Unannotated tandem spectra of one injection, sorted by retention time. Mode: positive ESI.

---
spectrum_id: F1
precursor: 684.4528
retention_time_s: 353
mass: [684.4548, 682.4505, 681.9446, 681.5298, 681.4503, 680.9493, 315.0344, 297.0262, 214.1369, 117.0882]
rel_int: [999, 52, 57, 57, 178, 64, 66, 75, 49, 54]

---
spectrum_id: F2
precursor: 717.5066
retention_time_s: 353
mass: [715.5317, 505.3320, 389.2563, 302.2070, 273.1849, 244.1680, 233.1750, 215.1448, 186.1237, 117.0872]
rel_int: [451, 504, 407, 428, 652, 535, 413, 895, 969, 999]

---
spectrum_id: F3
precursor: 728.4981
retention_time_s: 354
mass: [728.4973, 726.5244, 726.0099, 725.5261, 725.4663, 724.9662, 724.4669, 337.1036, 244.1663, 117.0880]
rel_int: [999, 28, 30, 26, 60, 59, 28, 50, 22, 44]

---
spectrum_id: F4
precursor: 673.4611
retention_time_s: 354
mass: [671.4968, 670.4570, 261.1682, 229.1436, 203.1268, 200.1190, 175.1325, 117.0895, 87.0400, 81.0264]
rel_int: [999, 522, 227, 346, 272, 343, 355, 221, 965, 230]

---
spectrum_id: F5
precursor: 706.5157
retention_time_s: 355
mass: [365.1347, 291.2179, 233.1742, 204.1524, 175.1306, 166.1266, 137.1039, 117.0881, 115.0717, 108.0826]
rel_int: [258, 265, 625, 485, 999, 381, 486, 775, 318, 366]

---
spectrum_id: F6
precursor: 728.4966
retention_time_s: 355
mass: [728.4958, 726.5210, 726.0138, 725.9809, 725.4717, 724.9662, 724.4673, 337.1037, 273.1816, 117.0867]
rel_int: [999, 26, 22, 18, 22, 58, 17, 61, 13, 14]

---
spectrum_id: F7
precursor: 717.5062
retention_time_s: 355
mass: [505.3344, 447.2932, 389.2521, 273.1876, 244.1662, 215.1438, 186.1223, 175.1315, 157.1009, 117.0877]
rel_int: [422, 546, 474, 553, 701, 835, 999, 563, 497, 821]

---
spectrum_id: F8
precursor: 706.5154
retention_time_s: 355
mass: [291.2152, 262.1960, 233.1751, 204.1530, 175.1309, 166.1264, 137.1037, 117.0872, 108.0818, 99.0762]
rel_int: [306, 283, 822, 454, 999, 365, 460, 747, 605, 317]

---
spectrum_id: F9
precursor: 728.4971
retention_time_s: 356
mass: [728.4973, 726.5245, 726.0207, 725.4616, 724.9730, 273.1889, 244.1663, 186.1223, 175.1306, 117.0875]
rel_int: [999, 25, 21, 18, 22, 12, 15, 12, 12, 12]

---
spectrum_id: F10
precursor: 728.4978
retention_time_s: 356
mass: [728.4969, 726.5193, 726.0207, 725.4833, 725.4211, 724.9692, 233.1747, 215.1449, 186.1214, 175.1307]
rel_int: [999, 22, 21, 12, 11, 11, 10, 9, 21, 12]

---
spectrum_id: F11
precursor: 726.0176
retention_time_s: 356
mass: [726.0182, 724.4703, 724.4055, 723.4906, 723.3910, 273.1879, 215.1448, 186.1243, 175.1297, 117.0865]
rel_int: [633, 999, 312, 388, 466, 256, 330, 446, 360, 458]

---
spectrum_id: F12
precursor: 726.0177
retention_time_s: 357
mass: [726.0189, 724.4734, 723.4733, 505.3315, 302.2113, 273.1885, 233.1755, 175.1329, 117.0877, 115.0715]
rel_int: [999, 987, 536, 395, 369, 498, 524, 656, 997, 402]

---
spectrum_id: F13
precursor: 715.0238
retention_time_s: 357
mass: [563.3765, 505.3358, 447.2917, 389.2511, 273.1867, 244.1659, 215.1455, 186.1221, 175.1318, 117.0874]
rel_int: [445, 463, 480, 461, 450, 657, 539, 999, 567, 592]

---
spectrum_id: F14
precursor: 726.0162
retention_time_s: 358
mass: [726.0208, 724.4697, 723.4758, 505.3321, 447.2946, 215.1491, 175.1310, 117.0865, 115.0748, 99.0770]
rel_int: [812, 876, 685, 375, 392, 456, 733, 999, 353, 367]

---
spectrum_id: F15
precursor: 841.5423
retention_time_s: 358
mass: [841.5411, 839.5716, 577.3796, 533.3663, 499.2010, 489.3385, 411.1413, 367.1130, 291.2275, 117.0863]
rel_int: [999, 35, 20, 76, 17, 49, 33, 16, 18, 18]

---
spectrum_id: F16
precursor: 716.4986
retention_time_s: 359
mass: [713.9756, 713.4708, 273.1864, 244.1648, 215.1449, 186.1226, 185.1136, 175.1316, 157.1006, 117.0875]
rel_int: [772, 803, 669, 682, 737, 999, 530, 418, 427, 480]

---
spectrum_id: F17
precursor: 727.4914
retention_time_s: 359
mass: [727.4888, 725.5620, 725.5095, 724.9998, 724.4693, 621.4175, 302.2113, 233.1729, 186.1220, 117.0869]
rel_int: [999, 36, 61, 38, 34, 38, 55, 39, 42, 39]

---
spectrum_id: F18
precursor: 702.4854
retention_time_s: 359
mass: [233.1736, 229.1427, 200.1211, 175.1311, 137.1033, 117.0873, 115.0710, 108.0822, 101.0920, 87.0390]
rel_int: [833, 342, 327, 999, 367, 976, 567, 756, 343, 523]

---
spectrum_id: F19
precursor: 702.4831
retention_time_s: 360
mass: [365.1350, 233.1759, 200.1184, 175.1298, 157.1208, 137.1026, 117.0877, 115.0717, 108.0813, 87.0402]
rel_int: [437, 394, 501, 893, 377, 410, 999, 591, 458, 537]

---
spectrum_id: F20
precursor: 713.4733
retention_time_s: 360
mass: [713.4740, 711.4689, 710.4651, 709.4606, 447.2957, 244.1681, 215.1425, 186.1209, 185.1152, 115.0724]
rel_int: [999, 267, 862, 335, 143, 116, 110, 157, 169, 185]

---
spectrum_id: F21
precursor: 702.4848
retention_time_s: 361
mass: [258.1633, 233.1731, 203.1268, 200.1199, 117.0871, 115.0726, 108.0834, 99.0765, 87.0391, 81.0251]
rel_int: [592, 542, 352, 999, 571, 454, 440, 361, 759, 482]

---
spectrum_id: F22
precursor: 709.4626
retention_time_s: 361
mass: [709.4619, 707.4954, 445.3187, 401.2879, 367.1127, 366.1388, 365.1372, 175.1302, 117.0874, 115.0705]
rel_int: [999, 52, 63, 53, 37, 39, 142, 44, 34, 32]

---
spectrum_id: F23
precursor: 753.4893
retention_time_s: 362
mass: [753.4886, 751.5252, 751.4220, 489.3386, 445.3133, 401.2895, 367.1173, 323.0827, 233.1715, 117.0874]
rel_int: [999, 41, 21, 34, 67, 33, 27, 17, 18, 23]

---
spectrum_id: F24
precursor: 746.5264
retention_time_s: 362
mass: [744.8474, 505.3364, 389.2498, 302.2074, 273.1862, 244.1652, 215.1440, 186.1225, 175.1313, 117.0870]
rel_int: [394, 333, 431, 593, 641, 953, 999, 838, 478, 676]

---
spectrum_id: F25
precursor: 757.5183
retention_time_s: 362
mass: [757.5165, 755.4960, 755.0369, 754.4905, 753.4863, 446.3209, 445.3102, 367.1118, 215.1431, 186.1239]
rel_int: [999, 89, 20, 329, 139, 21, 18, 21, 17, 22]

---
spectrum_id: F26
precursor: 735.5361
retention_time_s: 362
mass: [291.2161, 233.1741, 204.1514, 175.1309, 166.1252, 157.1205, 137.1038, 117.0874, 115.0719, 108.0820]
rel_int: [316, 914, 520, 999, 416, 327, 646, 764, 287, 739]

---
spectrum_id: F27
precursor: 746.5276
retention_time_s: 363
mass: [505.3351, 447.2939, 302.2084, 273.1877, 244.1650, 233.1736, 215.1444, 186.1222, 175.1310, 117.0877]
rel_int: [442, 349, 509, 717, 794, 350, 999, 820, 487, 607]

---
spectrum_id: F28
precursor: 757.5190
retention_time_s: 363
mass: [757.5186, 755.5367, 755.4959, 755.0367, 754.4927, 753.4879, 233.1756, 215.1441, 186.1219, 175.1331]
rel_int: [999, 41, 42, 28, 170, 79, 13, 11, 12, 11]

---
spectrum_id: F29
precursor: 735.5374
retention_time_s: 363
mass: [291.2181, 262.1951, 233.1736, 204.1531, 175.1312, 166.1270, 137.1037, 117.0876, 108.0819, 99.0762]
rel_int: [307, 320, 723, 474, 999, 491, 347, 791, 631, 402]

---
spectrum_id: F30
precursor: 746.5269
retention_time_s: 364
mass: [447.2948, 389.2526, 302.2069, 273.1870, 244.1651, 215.1442, 186.1227, 175.1309, 157.1012, 117.0879]
rel_int: [482, 355, 476, 713, 834, 848, 999, 554, 385, 716]

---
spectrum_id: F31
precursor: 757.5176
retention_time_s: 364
mass: [757.5181, 755.5308, 755.5081, 755.0377, 754.4914, 753.4873, 367.1130, 273.1870, 233.1756, 186.1204]
rel_int: [999, 30, 28, 22, 82, 45, 8, 11, 8, 8]

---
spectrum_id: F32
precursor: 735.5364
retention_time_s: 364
mass: [291.2165, 262.1962, 233.1742, 204.1530, 175.1317, 166.1262, 137.1043, 117.0879, 115.0724, 108.0815]
rel_int: [326, 366, 763, 449, 999, 328, 509, 652, 285, 430]

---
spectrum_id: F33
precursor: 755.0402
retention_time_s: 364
mass: [755.0352, 753.4890, 445.3159, 401.2901, 367.1156, 244.1667, 215.1458, 186.1216]
rel_int: [76, 999, 52, 48, 34, 31, 40, 32]

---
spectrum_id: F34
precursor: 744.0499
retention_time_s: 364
mass: [563.3796, 505.3366, 447.2927, 302.2081, 273.1872, 244.1648, 215.1442, 186.1226, 175.1312, 117.0870]
rel_int: [591, 655, 622, 531, 891, 920, 999, 959, 638, 712]

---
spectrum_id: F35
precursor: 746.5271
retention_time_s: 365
mass: [505.3358, 447.2929, 302.2072, 273.1862, 244.1656, 233.1741, 215.1440, 186.1225, 175.1305, 117.0872]
rel_int: [319, 396, 376, 552, 769, 315, 880, 999, 500, 541]

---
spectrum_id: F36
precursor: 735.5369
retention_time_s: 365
mass: [291.2182, 262.1961, 233.1741, 204.1532, 175.1310, 166.1255, 137.1043, 117.0876, 115.0717, 108.0818]
rel_int: [275, 293, 779, 493, 999, 348, 448, 656, 245, 471]

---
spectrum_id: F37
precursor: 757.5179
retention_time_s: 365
mass: [757.5182, 755.5402, 755.4991, 755.0386, 754.4929, 753.4863, 445.3131, 215.1459, 186.1228, 175.1316]
rel_int: [999, 28, 34, 29, 92, 57, 11, 11, 13, 13]

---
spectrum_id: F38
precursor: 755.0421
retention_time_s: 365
mass: [755.0370, 753.4896, 445.3138, 367.1136, 273.1865]
rel_int: [62, 999, 63, 30, 34]

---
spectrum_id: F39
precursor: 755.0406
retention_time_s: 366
mass: [755.0402, 753.4894, 445.3130, 401.2905, 273.1875]
rel_int: [66, 999, 47, 35, 30]

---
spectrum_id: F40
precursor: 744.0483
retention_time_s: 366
mass: [742.4924, 621.4180, 447.2941, 389.2536, 273.1864, 244.1646, 215.1444, 186.1226, 175.1313, 117.0872]
rel_int: [482, 475, 510, 479, 618, 694, 849, 999, 543, 581]

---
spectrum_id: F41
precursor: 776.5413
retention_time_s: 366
mass: [776.5396, 563.3797, 447.2996, 389.2480, 244.1665, 233.1737, 186.1230, 175.1288, 117.0862, 99.0757]
rel_int: [755, 560, 758, 654, 540, 572, 999, 514, 521, 709]

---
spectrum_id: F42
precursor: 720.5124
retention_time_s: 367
mass: [718.4324, 717.5492, 233.1779, 175.1312, 166.1258, 137.1024, 117.0880, 115.0710, 108.0820, 99.0767]
rel_int: [243, 395, 443, 999, 510, 277, 525, 427, 348, 366]

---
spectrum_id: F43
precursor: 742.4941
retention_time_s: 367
mass: [742.4919, 447.2942, 389.2521, 273.1857, 244.1644, 233.1750, 215.1445, 186.1221, 185.1167, 117.0877]
rel_int: [999, 189, 254, 250, 221, 206, 335, 256, 196, 350]

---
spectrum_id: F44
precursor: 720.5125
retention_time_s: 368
mass: [718.5525, 717.5453, 291.2152, 233.1793, 175.1331, 137.1038, 117.0877, 115.0723, 108.0822, 87.0397]
rel_int: [226, 283, 428, 265, 610, 281, 999, 389, 406, 610]

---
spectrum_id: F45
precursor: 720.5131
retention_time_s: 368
mass: [717.5488, 291.2179, 233.1732, 175.1301, 157.1190, 137.1045, 117.0873, 115.0714, 108.0817, 87.0384]
rel_int: [320, 363, 677, 766, 396, 354, 999, 652, 480, 594]

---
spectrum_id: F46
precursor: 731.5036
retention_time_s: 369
mass: [731.5063, 233.1730, 229.1409, 200.1201, 175.1313, 166.1240, 117.0857, 115.0720, 108.0827, 99.0757]
rel_int: [999, 645, 390, 445, 544, 410, 896, 359, 366, 376]

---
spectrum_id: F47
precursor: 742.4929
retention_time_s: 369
mass: [742.4965, 740.5625, 739.5688, 447.2921, 389.2546, 233.1744, 215.1426, 186.1222, 175.1321, 117.0877]
rel_int: [999, 91, 161, 83, 98, 74, 150, 140, 112, 82]

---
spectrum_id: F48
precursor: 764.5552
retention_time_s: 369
mass: [291.2143, 233.1762, 204.1520, 175.1318, 166.1239, 137.1042, 117.0879, 115.0721, 108.0814, 87.0369]
rel_int: [307, 999, 379, 979, 309, 377, 937, 456, 502, 325]

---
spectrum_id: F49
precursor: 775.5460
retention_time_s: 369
mass: [679.4590, 621.4199, 447.2912, 389.2563, 273.1873, 244.1630, 215.1461, 175.1325, 157.1006, 117.0865]
rel_int: [596, 630, 802, 549, 656, 802, 656, 999, 875, 969]

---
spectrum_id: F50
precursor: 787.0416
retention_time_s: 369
mass: [787.0396, 785.5313, 784.5740, 784.5463, 784.2126, 783.8762, 783.5821, 783.5015, 471.3184, 365.1368]
rel_int: [999, 226, 98, 85, 64, 104, 97, 129, 48, 61]

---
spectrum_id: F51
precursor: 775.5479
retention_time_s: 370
mass: [679.4649, 621.4166, 331.2279, 302.2070, 244.1652, 215.1437, 186.1199, 175.1291, 157.1188, 117.0880]
rel_int: [462, 551, 404, 482, 999, 998, 611, 540, 428, 762]

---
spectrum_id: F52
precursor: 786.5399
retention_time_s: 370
mass: [786.5367, 784.5979, 784.5453, 784.2026, 784.0472, 783.8759, 783.5887, 783.5597, 782.5801, 337.1072]
rel_int: [999, 44, 45, 32, 24, 30, 65, 58, 29, 31]

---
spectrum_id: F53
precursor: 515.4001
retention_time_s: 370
mass: [515.3969, 512.4268, 347.1826, 205.1294, 204.1485, 175.0166, 174.0810, 135.1115, 133.0611, 108.0833]
rel_int: [999, 109, 141, 125, 106, 122, 148, 106, 116, 196]

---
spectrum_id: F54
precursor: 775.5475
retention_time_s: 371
mass: [447.2957, 389.2539, 302.2068, 273.1871, 244.1663, 215.1445, 186.1213, 175.1311, 117.0876, 99.0759]
rel_int: [404, 404, 451, 631, 627, 999, 771, 750, 535, 446]

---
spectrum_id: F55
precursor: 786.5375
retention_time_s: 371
mass: [786.5378, 784.5609, 784.0632, 783.8608, 783.5939, 783.5372, 563.3759, 365.1397, 186.1241, 157.1006]
rel_int: [999, 39, 41, 22, 20, 32, 13, 19, 22, 14]

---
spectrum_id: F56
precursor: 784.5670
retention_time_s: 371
mass: [784.5573, 782.5799, 781.5768, 563.3688, 365.1398, 329.2039, 215.1462, 186.1240, 175.1299, 99.0760]
rel_int: [999, 400, 511, 278, 342, 275, 532, 409, 508, 391]

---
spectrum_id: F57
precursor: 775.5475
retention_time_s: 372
mass: [563.3774, 447.2925, 302.2058, 273.1876, 244.1653, 233.1748, 215.1443, 186.1226, 175.1322, 117.0880]
rel_int: [398, 384, 559, 755, 999, 377, 896, 894, 648, 725]

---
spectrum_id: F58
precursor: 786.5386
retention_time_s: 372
mass: [786.5381, 784.5632, 784.0624, 783.5867, 783.5402, 679.4601, 621.4252, 563.3719, 365.1341, 186.1234]
rel_int: [999, 43, 27, 13, 17, 14, 10, 12, 11, 15]

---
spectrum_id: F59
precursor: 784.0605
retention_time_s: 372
mass: [784.0638, 781.6005, 563.3710, 505.3361, 331.2338, 273.1882, 215.1441, 186.1236, 175.1273, 157.1213]
rel_int: [999, 237, 259, 390, 310, 228, 266, 222, 235, 249]

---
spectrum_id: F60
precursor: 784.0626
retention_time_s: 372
mass: [784.0594, 679.4655, 621.4189, 588.5391, 505.3332, 447.2947, 273.1877, 244.1657, 175.1322, 117.0879]
rel_int: [999, 180, 221, 248, 298, 202, 237, 270, 183, 217]

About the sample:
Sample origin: Homo sapiens
MS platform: maXis
Run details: material: skin; clinical group: healthy
Data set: DrugMetabolism
